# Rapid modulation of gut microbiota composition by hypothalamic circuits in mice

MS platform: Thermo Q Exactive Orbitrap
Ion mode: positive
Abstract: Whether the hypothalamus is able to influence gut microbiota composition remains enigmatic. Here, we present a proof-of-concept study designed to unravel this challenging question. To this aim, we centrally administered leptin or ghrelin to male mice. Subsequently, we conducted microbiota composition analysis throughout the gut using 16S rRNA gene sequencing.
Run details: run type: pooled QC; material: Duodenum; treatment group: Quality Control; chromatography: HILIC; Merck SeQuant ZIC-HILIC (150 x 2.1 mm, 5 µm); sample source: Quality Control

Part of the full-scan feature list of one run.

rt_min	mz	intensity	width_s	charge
12.73	123.0989	6.4e4	55	-
12.73	145.9854	4.5e4	68	-
12.78	62.0603	1.7e6	100	1
12.78	453.2816	1.7e6	13	1
12.78	79.9897	1.2e6	26	-
12.78	248.1237	5.5e5	13	-
12.78	121.0648	5.2e5	13	-
12.78	126.0550	5.1e5	64	-
12.78	121.0760	4.0e5	13	-
12.78	75.0571	3.0e5	16	-
12.78	75.0634	2.9e5	23	-
12.78	610.3555	2.9e5	13	1
12.78	249.6732	2.7e5	16	2
12.78	489.2300	2.2e5	13	-
12.78	278.1343	1.7e5	16	-
12.78	470.3331	1.4e5	19	-
12.78	382.2443	1.3e5	16	-
12.78	96.0443	1.3e5	68	-
12.78	110.0582	1.3e5	93	-
12.78	168.1229	1.1e5	87	-
12.78	190.1073	1.1e5	45	-
12.78	205.0971	8.8e4	97	-
12.78	104.0529	5.6e4	36	-
12.78	144.1383	4.8e4	39	-
12.78	598.3653	4.3e4	13	-
12.78	154.0722	4.0e4	32	-
12.78	122.0599	4.0e4	71	-
12.84	234.1082	6.6e5	13	-
12.84	314.1231	5.8e5	13	-
12.84	276.1187	5.4e5	13	-
12.84	148.0968	3.8e5	16	-
12.84	113.1073	2.1e5	16	-
12.84	451.2657	7.8e4	16	-
12.84	598.3184	5.1e4	13	-
12.84	149.0710	4.0e4	68	-
12.89	522.2027	6.7e5	13	-
12.89	372.1872	1.3e5	19	-
12.89	386.1850	9.0e4	13	-
12.94	177.0869	1.2e6	13	-
12.94	114.0626	6.7e5	68	-
12.94	114.0695	5.8e5	170	-
12.94	152.0705	2.6e5	35	-
12.94	114.0985	2.4e5	45	-
12.94	331.1972	2.2e5	13	-
12.94	114.0728	1.5e5	55	-
12.94	156.1382	8.5e4	97	-
12.94	262.1030	8.3e4	29	-
12.94	139.0502	7.3e4	90	-
12.94	335.1558	7.2e4	13	-
12.94	357.3550	6.6e4	61	-
12.94	659.3865	6.5e4	22	-
12.94	358.1715	5.3e4	16	-
12.94	131.1203	5.0e4	71	-
12.99	218.1134	1.8e6	13	-
12.99	207.0974	1.1e6	13	-
12.99	169.0970	1.1e6	29	1
12.99	266.1595	8.7e5	16	1
12.99	700.4600	5.5e5	13	1
12.99	358.2080	4.9e5	16	-
12.99	350.7334	4.7e5	13	2
12.99	252.1439	1.6e5	19	-
13.05	133.0607	1.2e6	13	1
13.05	343.2085	1.9e5	13	-
13.05	118.0827	8.2e4	16	-
13.05	421.2552	8.1e4	19	-
13.05	151.0865	7.2e4	93	-
13.10	121.0648	5.4e5	19	-
13.10	439.2659	3.1e5	19	1
13.10	517.7744	2.1e5	16	-
13.10	132.1070	1.6e5	93	-
13.10	235.0923	1.6e5	16	-
13.10	415.1929	1.1e5	22	-
13.10	78.0460	1.1e5	106	-
13.10	414.1982	5.4e4	13	-
13.10	73.0842	4.2e4	38	-
13.10	128.1432	4.0e4	13	-
13.15	100.0756	1.5e6	35	-
13.15	319.1608	1.5e5	10	-
13.15	319.1244	1.4e5	16	-
13.15	419.2416	1.1e5	22	-
13.15	132.1130	1.1e5	19	-
13.15	110.0201	1.0e5	113	-
13.15	444.3173	8.5e4	32	-
13.15	93.0651	7.3e4	307	-
13.15	181.9881	5.5e4	71	-
13.15	547.3231	5.2e4	13	-
13.21	74.0964	1.8e6	29	-
13.21	141.1134	1.1e6	35	-
13.21	115.0632	1.0e6	103	1
13.21	227.1249	9.2e5	55	-
13.21	248.1238	8.8e5	13	-
13.21	114.0621	5.9e5	42	-
13.21	204.0978	4.9e5	13	-
13.21	114.0716	3.6e5	368	-
13.21	430.3021	2.2e5	16	-
13.21	142.9480	2.1e5	29	-
13.21	368.2289	1.7e5	16	-
13.21	758.5685	1.6e5	128	-
13.21	469.2768	1.5e5	13	-
13.21	110.0593	1.1e5	93	-
13.21	156.0767	9.5e4	87	-
13.21	100.1120	9.3e4	90	-
13.21	162.0582	8.6e4	164	-
13.21	434.7797	8.2e4	13	-
13.21	224.1128	7.2e4	32	-
13.21	118.0914	7.0e4	19	-
13.21	107.9670	6.8e4	19	-
13.21	352.2955	6.7e4	58	-
13.21	180.9897	5.9e4	71	-
13.21	183.9888	5.7e4	22	-
13.21	186.9810	5.6e4	29	-
13.21	68.0496	5.2e4	93	-
13.21	137.0514	5.1e4	22	-
13.21	187.1441	4.9e4	26	-
13.21	172.1330	4.9e4	48	-
13.21	348.3100	4.3e4	42	-
13.21	141.9583	4.3e4	61	-
13.21	186.0759	4.1e4	26	-
13.21	158.9218	3.9e4	26	-
13.26	79.9897	1.0e6	16	-
13.26	114.0628	5.8e5	16	-
13.26	373.2805	4.8e5	35	1
13.26	401.2868	2.7e5	13	-
13.26	375.2233	1.7e5	13	-
13.26	484.3239	1.7e5	26	-
13.26	601.3339	1.7e5	16	-
13.26	344.2274	5.7e4	77	-
13.26	167.0128	5.1e4	26	-
13.26	158.0679	4.6e4	19	-
13.26	118.0749	4.1e4	26	-
13.37	137.0457	1.3e6	32	-
13.42	115.0725	1.0e5	151	-
13.48	104.1070	1.3e6	19	1
13.48	794.2972	8.1e5	13	-
13.48	131.0814	6.2e5	19	-
13.48	553.1682	5.0e5	13	-
13.48	71.0724	3.8e5	9	-
13.48	166.0616	3.1e5	13	-
13.48	121.0647	2.8e5	13	-
13.48	83.0804	2.4e5	32	-
13.48	166.0264	2.2e5	13	-
13.48	92.0024	2.2e5	13	-
13.48	64.7772	1.9e5	13	-
13.48	276.6607	1.2e5	13	-
13.48	140.0106	9.3e4	13	-
13.48	159.1128	8.7e4	35	-
13.48	76.0411	8.4e4	29	-
13.48	154.0723	5.1e4	29	-
13.48	107.0604	4.8e4	83	-
13.53	308.0903	1.2e6	13	-
13.53	84.0574	7.1e5	51	-
13.53	371.1685	7.0e5	16	-
13.53	382.2260	6.2e5	13	2
13.53	117.0658	5.7e5	22	-
13.53	67.0418	5.7e5	58	-
13.53	258.1401	4.0e5	16	-
13.53	387.2964	3.2e5	13	-
13.53	60.0810	2.6e5	74	-
13.53	591.3498	2.2e5	13	-
13.53	298.0639	1.7e5	16	-
13.53	173.1285	1.4e5	16	-
13.53	443.5887	1.4e5	16	-
13.53	305.1451	1.4e5	22	-
13.53	224.0116	1.3e5	32	-
13.53	358.0347	1.1e5	16	-
13.53	157.0971	1.0e5	74	-
13.53	86.0235	7.9e4	35	-
13.53	212.1490	7.3e4	42	-
13.53	90.0781	5.9e4	35	-
13.58	266.1593	6.6e5	19	-
13.58	138.1025	5.1e5	19	-
13.58	83.0579	4.7e5	64	-
13.58	515.3544	4.2e5	13	-
13.58	83.0402	2.4e5	42	-
13.58	110.0201	1.2e5	22	-
13.58	175.1164	7.7e4	70	-
13.63	163.0712	5.5e5	13	-
13.63	368.2286	3.9e5	10	-
13.63	264.1181	8.0e4	19	-
13.69	269.1604	1.8e6	16	1
13.69	275.1346	1.3e6	10	-
13.69	387.2709	5.2e5	13	-
13.69	121.0648	4.4e5	122	-
13.69	608.0885	2.7e5	16	-
13.69	625.1152	2.4e5	16	-
13.69	139.0946	6.7e4	125	-
13.69	81.0252	5.8e4	134	-
13.69	138.0552	4.5e4	58	-
13.69	89.0791	3.8e4	19	-
13.74	104.0706	1.6e6	35	-
13.74	123.0552	1.3e6	45	-
13.74	79.9897	9.5e5	22	-
13.74	86.0964	7.1e5	83	-
13.74	177.1022	7.1e5	83	-
13.74	67.0418	5.4e5	58	-
13.74	132.0656	5.0e5	64	-
13.74	108.0682	4.5e5	195	-
13.74	456.3177	3.0e5	22	1
13.74	114.0336	2.5e5	32	-
13.74	542.0682	2.0e5	16	-
13.74	138.0581	1.4e5	16	-
13.74	451.2659	8.6e4	19	-
13.74	182.0924	7.0e4	19	-
13.74	118.0652	6.5e4	70	-
13.74	366.2128	6.4e4	22	-
13.74	105.0698	5.8e4	48	-
13.74	102.1278	5.2e4	783	-
13.74	362.1664	5.1e4	16	-
13.74	610.5386	4.5e4	26	-
13.74	117.0676	4.2e4	26	-
13.74	144.1383	4.2e4	26	-
13.74	75.0756	4.1e4	35	-
13.79	100.0756	1.7e6	16	-
13.79	261.1190	9.7e5	13	-
13.79	437.2503	7.7e5	16	1
13.79	79.0291	5.9e5	96	-
13.79	372.2237	4.0e5	16	1
13.79	142.0263	3.2e5	48	-
13.79	324.0586	1.9e5	13	-
13.79	517.3341	1.6e5	16	-
13.79	613.3431	1.6e5	13	-
13.79	430.3022	1.6e5	19	-
13.79	204.0866	1.2e5	64	-
13.79	348.0699	1.2e5	55	-
13.79	176.1031	9.6e4	35	-
13.79	345.2490	9.2e4	22	-
13.79	116.0671	9.2e4	122	-
13.79	153.0657	8.0e4	58	-
13.79	125.1074	7.5e4	385	-
13.79	416.2860	6.9e4	45	-
13.79	204.1342	5.9e4	38	-
13.79	233.1064	5.5e4	22	-
13.79	154.0861	5.3e4	45	-
13.79	178.1225	5.2e4	55	-
13.79	177.0869	5.0e4	29	-
13.79	199.1804	4.9e4	51	-
13.79	131.1203	4.8e4	35	-
13.79	87.0553	4.3e4	48	-
13.79	124.0428	3.8e4	26	-
13.79	170.1174	3.7e4	45	-
13.85	374.1817	2.9e5	13	-
13.85	329.1927	2.9e5	13	-
13.85	219.1287	1.5e5	13	-
13.85	81.0423	1.2e5	29	-
13.85	190.1436	1.0e5	102	-
13.85	132.1078	9.3e4	22	-
13.85	142.9479	8.4e4	48	-
13.85	321.1400	6.8e4	19	-
13.85	474.2913	6.2e4	19	-
13.85	419.2404	6.2e4	16	-
13.85	166.0975	4.2e4	22	-
13.85	238.0991	3.7e4	45	-
13.90	90.0521	1.6e5	29	-
13.90	166.0789	5.4e4	26	-
13.95	193.0819	1.1e6	13	-
13.95	234.1082	7.4e5	13	-
13.95	190.0822	1.7e5	13	-
13.95	560.3187	1.3e5	19	-
13.95	114.1276	5.2e4	38	-
14.01	114.0621	6.8e5	45	-
14.01	303.1448	5.8e5	13	-
14.01	245.1857	5.6e5	13	-
14.01	425.2503	4.4e5	13	-
14.01	387.2710	3.7e5	16	-
14.01	340.1976	3.5e5	16	-
14.01	114.0742	1.5e5	19	-
14.01	81.0468	1.1e5	51	-
14.01	411.2346	1.1e5	19	-
14.01	294.1291	9.9e4	16	-
14.01	360.1662	8.5e4	13	-
14.01	378.1614	8.3e4	13	-
14.01	183.1128	3.9e4	29	-
14.06	137.0457	1.5e6	45	-
14.06	79.9897	7.8e5	26	-
14.06	136.0481	5.5e5	55	1
14.06	173.0784	1.0e5	55	-
14.06	217.1545	9.6e4	26	-
14.06	302.2184	7.4e4	16	-
14.06	123.0990	6.6e4	42	-
14.06	209.9459	6.5e4	45	-
14.06	190.1073	6.5e4	48	-
14.06	513.3390	5.6e4	29	-
14.06	68.0496	5.4e4	51	-
14.06	138.9953	5.3e4	42	-
14.06	81.0481	5.2e4	42	-
14.06	196.0968	5.1e4	45	-
14.06	126.1277	4.6e4	51	-
14.06	153.1021	4.1e4	48	-
14.12	359.2648	6.7e5	16	1
14.12	114.0336	2.7e5	42	-
14.12	334.6625	2.3e5	13	-
14.12	391.2366	1.7e5	16	-
14.12	116.1068	1.3e5	48	-
14.12	470.3081	1.1e5	13	-
14.12	534.3034	8.5e4	13	-
14.12	462.2730	6.7e4	26	-
14.12	132.1126	4.8e4	35	-
14.17	460.3126	4.8e5	16	1
14.17	220.0926	3.5e5	13	-
14.17	456.2924	3.3e5	16	1
14.17	379.1456	1.9e5	13	-
14.17	363.2053	1.9e5	13	-
14.17	231.1701	1.2e5	42	-
14.17	614.8423	1.2e5	13	-
14.17	417.2450	1.1e5	19	-
14.17	362.7584	1.1e5	13	-
14.17	361.2078	8.3e4	13	-
14.17	404.1919	5.1e4	16	-
14.17	158.9640	4.9e4	39	-
14.27	301.1866	5.0e5	13	-
14.27	545.3038	2.4e5	13	-
14.27	614.3870	2.1e5	13	-
14.27	132.0970	2.1e5	55	-
14.27	107.9669	1.7e5	42	-
14.27	632.3398	1.2e5	16	-
14.27	441.2453	1.1e5	22	-
14.27	228.6498	9.8e4	16	-
14.27	545.3405	9.1e4	13	-
14.27	90.9766	8.3e4	48	-
14.27	118.0818	7.8e4	42	-
14.27	389.2387	7.7e4	16	-
14.27	467.2607	7.2e4	16	-
14.27	118.0906	6.4e4	32	-
14.27	427.2298	6.3e4	16	-
14.27	132.1427	5.7e4	39	-
14.27	243.6552	5.3e4	16	-
14.27	134.1086	4.4e4	13	-
14.27	185.1283	4.2e4	29	-
14.33	227.1249	1.3e6	58	-
14.33	123.0552	1.2e6	102	-
14.33	342.1556	5.0e5	16	-
14.33	370.2081	2.4e5	19	-
14.33	114.0996	2.2e5	13	-
14.33	486.3034	9.4e4	22	-
14.33	684.2547	8.3e4	16	-
14.33	114.0498	5.7e4	26	-
14.33	223.9882	5.2e4	51	-
14.33	137.0709	3.9e4	29	-
14.38	373.2553	2.6e5	13	-
14.38	536.2545	1.8e5	16	-
14.38	533.3285	1.7e5	13	-
14.38	148.9934	6.1e4	42	-
14.38	300.2893	4.4e4	26	-
14.44	100.0756	1.7e6	16	-
14.44	269.1605	1.4e6	13	-
14.44	146.0811	1.1e6	86	-
14.44	340.1975	9.2e5	13	-
14.44	114.0911	1.2e5	26	-
14.44	274.2122	8.4e4	13	-
14.44	115.0728	7.2e4	32	-
14.44	331.2335	7.0e4	26	-
14.44	105.0699	6.2e4	13	-
14.44	154.0974	6.0e4	22	-
14.44	610.5390	5.7e4	26	-
14.44	183.9886	5.3e4	48	-
14.44	475.7757	4.1e4	22	-
14.49	86.0712	5.0e5	279	-
14.49	83.0580	4.6e5	96	-
14.49	359.2396	2.5e5	45	-
14.49	607.2291	2.0e5	13	-
14.49	114.0728	1.9e5	138	-
14.49	385.2555	1.8e5	23	-
14.49	326.1818	1.6e5	16	-
14.49	110.0599	1.0e5	61	-
14.49	241.6578	8.4e4	19	-
14.49	97.0760	6.8e4	80	-
14.49	142.1168	6.6e4	83	-
14.49	388.3051	4.2e4	35	-
14.54	82.0481	7.5e5	109	1
14.54	184.0610	5.6e5	16	-
14.54	384.7718	3.5e5	16	2
14.54	302.5657	1.3e5	19	-
14.54	485.6321	1.3e5	16	-
14.54	92.0368	5.4e4	163	-
14.54	159.1240	4.6e4	45	-
14.54	99.0553	4.1e4	58	-
14.60	185.0707	9.7e5	16	-
14.60	389.1208	9.4e5	22	1
14.60	124.9998	8.5e5	16	-
14.60	222.0290	8.3e5	16	-
14.60	98.9837	2.6e5	13	-
14.60	166.0262	2.5e5	16	-
14.60	572.1871	2.1e5	19	-
14.60	91.7833	1.2e5	16	-
14.60	441.1754	1.0e5	19	-
14.60	80.9728	8.8e4	16	-
14.60	770.8468	7.5e4	22	-
14.60	405.0928	7.3e4	22	-
14.60	224.0272	5.9e4	16	-
14.60	487.3229	4.9e4	38	-
14.65	297.1318	9.8e5	22	1
14.65	184.0855	7.7e5	16	-
14.65	79.9897	6.8e5	19	-
14.65	184.0575	2.4e5	16	-
14.65	394.0986	1.9e5	16	-
14.65	561.1963	1.7e5	13	-
14.65	469.6629	1.3e5	19	-
14.65	442.2767	1.1e5	26	-
14.65	286.5969	9.7e4	13	-
14.65	759.5716	6.3e4	77	-
